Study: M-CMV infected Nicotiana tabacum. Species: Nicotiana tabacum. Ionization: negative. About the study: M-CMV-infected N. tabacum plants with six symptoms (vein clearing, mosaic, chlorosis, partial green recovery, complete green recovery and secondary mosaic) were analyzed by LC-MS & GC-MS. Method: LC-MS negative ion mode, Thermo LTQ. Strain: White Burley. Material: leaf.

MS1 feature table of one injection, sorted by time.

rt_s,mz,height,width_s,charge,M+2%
165,526.4,1.7e3,4,-,-
165,315.1,1.0e3,9,-,-
165,373.0,8.9e2,10,-,-
165,855.3,8.5e2,2,-,-
165,457.1,8.4e2,12,-,-
165,939.2,7.1e2,2,-,-
165,243.1,2.3e3,2,-,-
165,389.2,2.2e3,3,-,-
165,341.1,1.9e3,3,-,-
165,359.1,1.6e3,2,-,-
165,802.0,1.4e3,2,-,-
165,417.3,1.4e3,7,-,-
166,517.0,2.9e3,2,-,-
166,471.1,2.3e3,2,-,-
166,489.3,1.0e3,1,-,-
166,334.9,8.1e2,5,-,-
166,772.2,6.9e2,5,-,-
166,683.1,4.5e3,2,-,-
166,258.9,1.0e3,5,-,-
166,291.3,7.6e2,5,-,-
167,367.2,5.3e3,3,1,14
167,347.1,4.1e3,2,1,-
167,586.4,1.9e3,5,-,-
167,282.5,1.0e3,9,-,-
167,273.0,7.0e2,9,-,-
167,472.4,3.8e3,3,1,-
167,303.1,3.2e3,2,1,-
167,836.5,3.1e3,2,1,26
167,223.9,8.9e2,6,-,-
167,377.1,7.2e2,3,-,-
168,440.9,1.7e3,4,1,-
168,449.3,1.6e3,2,1,-
168,395.2,1.1e3,1,-,-
168,821.4,8.8e2,3,1,-
168,692.3,8.5e2,3,1,-
168,511.1,7.3e2,3,-,-
168,788.1,3.4e3,2,1,18
168,706.2,1.6e3,1,1,30
168,853.4,1.0e3,3,-,-
168,539.3,9.1e2,3,-,-
169,228.3,1.4e3,10,-,-
169,402.9,1.4e3,2,-,-
169,696.2,9.2e2,3,-,-
169,535.3,8.3e2,16,-,-
169,467.4,9.2e2,4,-,-
170,502.7,9.2e2,9,-,-
170,515.2,2.8e3,3,1,-
170,549.2,1.7e3,2,-,-
170,206.3,1.4e3,3,-,-
170,329.1,1.2e3,3,-,-
170,293.1,9.1e2,4,-,-
171,203.1,5.3e3,3,1,-
171,222.3,2.0e3,8,-,-
171,425.2,9.3e2,5,-,-
171,366.5,9.1e2,9,-,-
171,265.1,8.8e2,8,-,-
171,394.3,7.8e2,7,-,-
171,389.2,2.0e3,6,1,27
171,507.3,1.9e3,3,-,-
171,98.1,1.6e3,27,-,-
171,705.6,6.9e2,2,-,-
172,254.7,3.3e3,5,-,-
172,263.1,1.6e3,3,-,-
172,347.1,1.1e3,2,-,-
172,725.3,9.2e2,5,-,-
172,194.1,8.6e2,10,-,-
172,111.1,1.6e3,6,-,-
172,700.5,1.3e3,3,-,-
172,313.1,1.2e3,2,-,-
172,413.2,1.2e3,4,-,-
172,745.3,1.2e3,3,-,-
172,495.3,1.1e3,2,-,-
172,412.3,1.1e3,3,-,-
172,428.8,9.7e2,4,-,-
172,534.7,7.2e2,3,-,-
173,670.3,1.9e3,2,-,-
173,500.0,1.3e3,3,-,-
173,521.2,1.1e3,3,-,-
173,723.2,9.8e2,2,-,-
173,593.1,7.8e2,7,-,-
173,405.1,1.9e3,3,-,-
173,217.1,1.7e3,2,-,-
173,858.5,1.0e3,2,-,-
173,501.0,9.0e2,5,-,-
173,494.4,8.8e2,6,-,-
173,372.4,7.3e2,6,-,-
173,719.3,7.1e2,11,-,-
174,409.1,2.7e3,3,-,-
174,386.4,1.8e3,2,-,-
174,418.7,1.4e3,1,-,-
174,418.0,1.4e3,3,-,-
174,470.7,1.3e3,3,-,-
174,452.8,1.1e3,2,-,-
174,427.3,9.3e2,4,-,-
174,486.7,9.1e2,3,-,-
174,714.2,8.9e2,7,-,-
174,433.2,8.2e2,5,-,-
174,466.3,7.0e2,3,-,-
174,247.0,2.3e3,2,-,-
174,299.2,1.6e3,4,-,-
